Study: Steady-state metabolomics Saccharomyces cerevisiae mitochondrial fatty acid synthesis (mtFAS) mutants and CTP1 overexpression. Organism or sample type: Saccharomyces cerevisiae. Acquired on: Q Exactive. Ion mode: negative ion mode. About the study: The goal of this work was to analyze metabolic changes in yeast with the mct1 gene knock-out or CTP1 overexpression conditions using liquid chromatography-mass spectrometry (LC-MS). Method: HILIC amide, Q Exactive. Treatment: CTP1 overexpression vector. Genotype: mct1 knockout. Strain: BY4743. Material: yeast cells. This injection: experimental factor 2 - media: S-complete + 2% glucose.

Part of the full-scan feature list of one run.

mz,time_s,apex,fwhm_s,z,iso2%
90.010,207,1.4e7,1,-,-
82.030,207,5.2e6,1,-,-
82.030,208,5.9e6,1,-,-
81.046,208,3.6e6,3,-,-
107.045,208,1.7e7,1,-,-
133.052,208,1.4e7,1,1,-
90.010,208,1.2e7,1,-,-
124.052,208,1.2e7,2,-,-
146.036,208,1.1e7,1,-,-
155.037,208,5.9e6,1,-,-
143.037,208,4.8e6,1,-,-
182.047,208,4.5e6,1,-,-
119.062,208,4.1e6,2,-,-
82.030,209,5.5e6,1,-,-
528.286,210,5.0e6,6,-,-
133.052,212,1.3e7,2,-,-
82.030,212,5.0e6,2,-,-
106.038,212,4.6e6,2,-,-
134.895,213,1.3e7,1,-,-
121.052,213,1.9e7,1,1,-
107.045,213,1.8e7,2,1,-
90.010,213,1.6e7,2,-,-
133.052,213,1.3e7,3,-,-
92.026,213,1.1e7,2,-,-
122.036,213,1.1e7,2,-,-
146.036,213,1.1e7,2,-,-
116.026,213,1.0e7,2,-,-
89.015,213,7.1e6,2,-,-
155.037,213,6.5e6,2,-,-
120.021,213,6.4e6,2,-,-
147.031,213,5.8e6,2,-,-
119.025,213,5.8e6,2,-,-
143.037,213,5.1e6,2,-,-
182.047,213,5.0e6,2,-,-
159.031,213,4.6e6,2,-,-
200.058,213,4.0e6,3,-,-
170.047,213,4.0e6,2,-,-
108.021,213,3.9e6,2,-,-
117.021,213,3.5e6,2,-,-
82.030,213,5.2e6,2,-,-
158.047,214,5.9e6,2,-,-
205.073,214,5.1e6,2,-,-
134.047,215,3.8e6,4,-,-
106.043,216,2.0e7,1,-,-
120.021,216,6.7e6,4,-,-
108.021,216,4.7e6,4,-,-
159.031,216,4.6e6,4,-,-
117.021,216,3.6e6,4,-,-
134.036,217,1.8e7,7,1,-
82.030,217,5.8e6,3,-,-
110.036,217,4.5e6,8,-,-
106.045,218,3.9e6,3,-,-
141.021,218,3.8e6,3,-,-
122.036,218,1.2e7,7,-,-
107.025,218,8.6e6,7,-,-
146.036,219,1.1e7,4,-,-
119.025,219,6.1e6,7,-,-
82.030,219,5.9e6,2,-,-
90.010,220,1.8e7,1,-,-
133.052,220,1.7e7,7,-,-
172.063,220,1.4e7,7,1,-
116.026,220,1.3e7,3,-,-
89.015,220,9.8e6,7,-,-
93.010,220,7.9e6,7,-,-
184.063,220,7.4e6,7,-,-
155.037,220,6.8e6,3,-,-
143.037,220,6.2e6,3,-,-
147.031,220,5.7e6,3,-,-
115.030,220,5.1e6,7,-,-
158.047,220,4.8e6,7,-,-
182.047,220,4.7e6,7,-,-
211.074,220,4.6e6,7,-,-
158.036,220,3.5e6,7,-,-
130.046,220,3.5e6,7,-,-
134.895,220,8.6e6,1,-,-
106.038,220,4.4e6,2,-,-
170.047,220,4.2e6,7,-,-
252.100,220,3.5e6,5,-,-
82.030,221,5.3e6,1,-,-
96.960,223,9.0e6,43,-,-
82.030,226,3.8e6,3,-,-
168.067,226,1.3e7,9,1,-
150.056,226,6.8e6,11,-,-
192.034,226,4.3e6,8,1,-
136.892,226,8.4e6,2,-,-
82.030,229,3.6e6,3,-,-
82.030,230,4.8e6,2,-,-
106.037,230,3.8e6,1,-,-
90.010,232,1.8e7,2,1,7
92.026,232,1.5e7,2,1,-
120.021,232,6.3e6,2,-,-
82.030,232,5.7e6,2,-,-
117.021,232,4.0e6,2,-,-
116.026,233,1.3e7,2,-,-
122.036,233,1.3e7,2,1,-
89.015,233,9.4e6,2,-,-
147.031,233,5.4e6,2,-,-
133.052,233,1.9e7,2,1,-
159.068,233,1.9e7,2,1,-
172.063,233,1.7e7,2,1,-
147.068,233,1.5e7,5,1,5
198.079,233,1.3e7,2,1,-
146.036,233,1.1e7,2,1,-
225.089,233,1.1e7,2,1,-
213.089,233,1.1e7,2,1,-
155.037,233,8.9e6,2,-,-
183.068,233,8.5e6,2,1,12
196.063,233,8.2e6,2,1,-
156.057,233,7.7e6,2,1,32
169.052,233,7.7e6,2,-,-
210.079,233,7.5e6,2,-,-
184.063,233,7.4e6,2,1,-
237.089,233,7.2e6,2,-,-
158.047,233,6.1e6,2,-,-
211.074,233,6.0e6,2,-,-
143.036,233,5.8e6,2,-,-
182.047,233,5.2e6,2,-,-
115.030,233,5.0e6,2,-,-
170.047,233,4.9e6,2,-,-
159.031,233,4.8e6,2,-,-
252.100,233,4.3e6,2,-,-
108.021,233,4.1e6,2,-,-
223.074,233,4.1e6,2,-,-
188.058,233,3.8e6,2,-,-
130.046,233,3.6e6,2,-,-
228.089,233,3.5e6,2,-,-
199.063,233,3.5e6,2,-,-
90.010,235,1.8e7,1,-,-
147.031,235,4.9e6,1,-,-
90.010,238,1.6e7,1,-,-
136.892,238,1.3e7,2,-,-
116.026,238,1.1e7,1,1,-
122.036,238,9.5e6,1,1,5
89.015,238,7.9e6,1,-,-
146.036,238,7.8e6,1,-,-
120.021,238,4.5e6,1,-,-
147.031,238,4.4e6,1,-,-
143.036,238,4.4e6,1,-,-
159.031,238,3.9e6,1,-,-
182.047,238,3.7e6,1,-,-
82.030,238,3.6e6,1,-,-
117.021,238,3.5e6,1,-,-
170.047,238,3.4e6,1,-,-
168.067,239,1.5e7,2,1,-
192.034,239,8.6e6,2,-,-
135.895,239,4.9e6,2,1,33
213.017,239,4.8e6,1,-,-
155.037,240,7.1e6,1,-,-
82.030,240,3.9e6,3,-,-
106.045,240,3.6e6,1,-,-
82.030,242,3.6e6,2,-,-
90.010,243,1.3e7,2,-,-
119.025,243,5.6e6,2,-,-
116.026,244,1.2e7,2,-,-
146.036,244,8.9e6,2,-,-
158.047,244,5.3e6,2,-,-
211.074,244,4.8e6,2,-,-
182.047,244,4.3e6,2,-,-
170.047,244,3.7e6,2,-,-
150.056,244,8.0e6,2,1,-
135.895,244,4.5e6,2,-,-
136.892,246,1.6e7,1,-,-
192.034,246,1.2e7,1,-,-
168.067,246,1.1e7,1,-,-
264.054,246,8.3e6,1,1,-
135.895,246,6.3e6,1,-,-
91.030,246,2.0e7,1,1,-
172.063,246,1.4e7,1,-,-
90.010,246,1.4e7,1,-,-
116.026,246,1.1e7,1,-,-
89.015,246,8.5e6,1,-,-
196.063,246,6.5e6,1,-,-
155.037,246,5.9e6,1,-,-
169.052,246,5.8e6,1,-,-
115.030,246,4.5e6,1,-,-
159.031,246,3.7e6,1,-,-
182.047,246,3.6e6,1,-,-
82.030,246,3.6e6,1,-,-
92.928,247,3.7e6,7,-,-
136.892,253,7.7e6,2,-,-
150.056,253,4.6e6,2,-,-
264.054,253,6.8e6,2,-,-
82.030,254,3.5e6,2,-,-
89.015,255,7.9e6,2,-,-
90.010,255,1.5e7,2,1,-
116.026,255,1.1e7,2,-,-
155.037,255,5.3e6,2,-,-
143.036,255,4.9e6,5,-,-
182.047,255,4.9e6,5,-,-
110.036,255,4.5e6,9,-,-
116.026,261,1.6e7,5,1,-
161.084,261,6.9e6,6,1,-
119.025,261,6.6e6,5,-,-
158.047,261,6.4e6,5,-,-
182.047,261,5.4e6,5,-,-
107.038,261,4.7e6,1,-,-
131.045,261,4.1e6,5,-,-
82.030,261,3.8e6,1,-,-
181.052,261,3.8e6,5,-,-
136.892,262,1.8e7,1,-,-
114.056,262,9.4e6,1,-,-
350.101,262,9.3e6,1,-,-
344.112,262,9.1e6,1,-,-
168.067,262,7.3e6,1,-,-
135.895,262,7.0e6,1,-,-
247.014,262,5.7e6,2,-,-
150.056,262,4.9e6,1,-,-
411.107,262,4.3e6,1,-,-
264.054,262,3.8e6,2,-,-
197.072,262,3.5e6,1,-,-
90.010,263,2.1e7,4,1,4
172.063,263,2.0e7,5,-,-
122.036,263,1.3e7,5,-,-
146.036,263,8.8e6,5,1,-
155.037,263,7.7e6,4,1,-
96.057,263,7.3e6,5,-,-
120.021,263,5.8e6,4,-,-
147.031,263,5.5e6,5,-,-
117.021,263,4.5e6,3,-,-
82.030,263,3.4e6,2,-,-
130.046,263,3.7e6,5,-,-
92.026,264,1.6e7,5,-,-
89.015,264,1.1e7,5,-,-
156.057,264,9.3e6,5,1,-
169.052,264,7.7e6,5,-,-
143.036,264,6.4e6,5,-,-
115.030,264,5.5e6,4,-,-
159.031,264,4.6e6,4,-,-
170.047,264,4.4e6,5,-,-
506.325,264,9.4e6,4,-,-
90.010,265,1.9e7,1,-,-
107.038,265,3.8e6,1,-,-
82.030,265,3.7e6,1,-,-
150.056,266,5.5e6,2,-,-
197.808,266,3.8e6,2,-,-
725.425,266,5.0e6,12,-,-
130.046,266,3.7e6,2,-,-
96.960,268,9.4e6,3,-,-
135.895,268,9.1e6,1,-,-
150.056,268,6.2e6,2,-,-
132.868,268,5.4e6,2,-,-
168.067,268,5.1e6,1,-,-
247.014,268,4.7e6,2,-,-
132.900,268,4.3e6,2,-,-
350.101,268,5.8e6,2,-,-
197.072,268,4.4e6,2,-,-
268.059,268,3.7e6,3,-,-
557.321,269,1.0e7,12,-,-
558.314,269,1.2e7,12,-,-
90.010,269,2.1e7,3,1,-
162.067,269,7.1e6,7,-,-
117.021,269,4.6e6,2,-,-
106.045,269,4.3e6,2,-,-
107.038,269,4.0e6,1,-,-
82.030,269,3.6e6,4,-,-
133.060,269,3.5e6,3,-,-
104.026,269,3.5e6,4,-,-
559.318,270,3.5e6,12,-,-
192.034,273,2.1e7,2,-,-
136.892,273,2.1e7,2,-,-
344.111,273,1.4e7,3,-,-
251.078,273,1.0e7,3,-,-
114.056,273,9.4e6,2,-,-
135.895,273,8.5e6,2,-,-
346.108,273,5.0e6,2,-,-
268.059,273,4.0e6,1,-,-
281.089,273,4.0e6,4,-,-
132.868,273,3.7e6,1,-,-
150.056,273,3.6e6,2,-,-
132.900,273,3.5e6,1,-,-
90.010,274,2.0e7,2,-,-
163.063,274,1.4e7,10,1,-
96.057,274,7.9e6,4,-,-
187.063,274,7.4e6,16,-,-
155.037,274,7.1e6,4,-,-
161.047,274,6.6e6,4,-,-
237.089,274,6.6e6,9,-,-
160.052,274,6.5e6,5,-,-
120.021,274,6.0e6,4,-,-
147.031,274,6.0e6,4,-,-
159.031,274,5.0e6,4,-,-
110.036,274,4.9e6,5,-,-
117.021,274,4.7e6,4,-,-
182.047,274,4.7e6,4,-,-
170.047,274,4.3e6,4,-,-
104.026,274,4.0e6,4,-,-
190.074,274,3.8e6,5,-,-
188.058,274,3.8e6,16,-,-
133.052,274,2.1e7,4,1,-
186.079,274,1.8e7,5,1,-
172.063,274,1.8e7,4,-,-
92.026,274,1.7e7,4,-,-
116.026,274,1.5e7,4,-,-
225.089,274,1.3e7,8,1,-
136.052,274,1.1e7,4,1,-
175.063,274,9.5e6,10,1,-
146.073,274,8.3e6,4,-,-
196.063,274,8.2e6,4,-,-
212.094,274,7.9e6,18,-,-
200.094,274,7.8e6,16,-,-
173.047,274,7.1e6,5,-,-
149.047,274,6.4e6,4,-,-
211.074,274,6.2e6,4,-,-
177.078,274,6.1e6,17,-,-
174.079,274,5.5e6,18,-,-
158.073,274,4.6e6,7,-,-
216.089,274,4.6e6,22,-,-
108.021,274,4.1e6,2,-,-
201.078,274,3.9e6,16,-,-
227.105,274,3.8e6,30,-,-
251.105,274,3.5e6,10,-,-
82.030,274,3.5e6,3,-,-
162.079,274,3.4e6,23,-,-
147.068,274,1.5e7,7,-,-
198.079,274,1.4e7,8,1,-
213.089,274,1.2e7,4,-,-
183.068,274,9.9e6,4,-,-
184.063,274,9.8e6,4,1,-
156.057,274,9.8e6,4,1,37
173.083,274,9.4e6,7,1,-
210.079,274,9.3e6,4,-,-
169.052,274,8.4e6,4,-,-
185.083,274,7.4e6,4,1,25
189.078,274,6.6e6,10,-,-
239.105,274,5.4e6,14,-,-
214.073,274,5.3e6,24,-,-
228.089,274,4.5e6,16,-,-
223.074,274,4.2e6,9,-,-
224.094,274,4.0e6,11,1,39
181.052,274,3.7e6,4,-,-
188.094,274,3.5e6,6,-,-
136.892,275,1.2e7,1,-,-
344.111,275,1.1e7,2,-,-
106.037,275,4.6e6,2,-,-
144.057,276,1.5e7,4,-,-
148.052,276,1.5e7,4,-,-
122.036,276,1.3e7,4,1,-
89.015,276,1.0e7,2,-,-
143.036,276,7.3e6,4,-,-
202.073,276,5.8e6,23,-,-
115.030,276,5.6e6,4,-,-
197.083,276,4.1e6,4,1,-
119.062,276,3.8e6,4,-,-
130.046,276,3.7e6,5,-,-
106.045,276,3.6e6,3,-,-
346.108,276,7.2e6,1,1,-
199.074,277,3.4e6,12,-,-
725.425,277,3.9e6,8,-,-
114.056,278,1.7e7,1,-,-
281.089,280,5.0e6,10,-,-
197.072,280,3.9e6,3,-,-
136.892,283,1.9e7,1,-,-
135.895,283,6.6e6,1,1,-
320.081,283,4.4e6,1,1,-
464.278,284,4.5e6,10,-,-
90.010,286,1.8e7,2,-,-
89.015,286,1.1e7,2,-,-
155.037,286,7.1e6,3,-,-
147.031,286,5.2e6,2,-,-
120.021,286,5.4e6,2,-,-
117.021,286,3.5e6,2,-,-
320.081,287,8.0e6,2,1,-
318.065,287,6.5e6,2,-,-
153.869,287,5.3e6,3,-,-
268.059,287,5.0e6,2,-,-
254.116,287,4.6e6,10,-,-
277.119,287,4.6e6,2,-,-
155.866,287,3.6e6,2,-,-
287.140,287,3.5e6,2,-,-
82.030,287,3.4e6,3,-,-
135.895,288,1.8e7,1,1,34
132.900,288,9.1e6,1,-,-
135.971,288,5.4e6,2,-,-
190.037,288,5.0e6,2,-,-
243.135,288,5.0e6,2,-,-
228.034,288,4.5e6,2,-,-
132.868,288,4.0e6,3,-,-
82.030,289,3.6e6,1,-,-
253.217,289,3.9e6,2,-,-
136.892,290,9.6e6,2,-,-
82.030,291,4.8e6,2,-,-
134.051,291,8.0e6,2,-,-
90.010,292,1.6e7,1,-,-
106.045,292,4.1e6,2,-,-
82.030,294,4.4e6,3,-,-
105.046,295,1.1e7,11,1,-
106.045,295,5.6e6,2,-,-
89.015,295,9.9e6,4,-,-
99.020,295,3.7e6,3,-,-
130.046,295,3.7e6,3,-,-
164.047,295,3.5e6,3,-,-
132.021,295,3.5e6,3,-,-
146.036,296,1.7e7,3,1,-
116.026,296,1.4e7,4,-,-
155.037,296,9.8e6,3,1,-
93.010,296,8.3e6,6,-,-
119.025,296,7.8e6,3,-,-
149.047,296,7.5e6,4,-,-
182.047,296,7.2e6,4,1,-
120.021,296,7.2e6,3,-,-
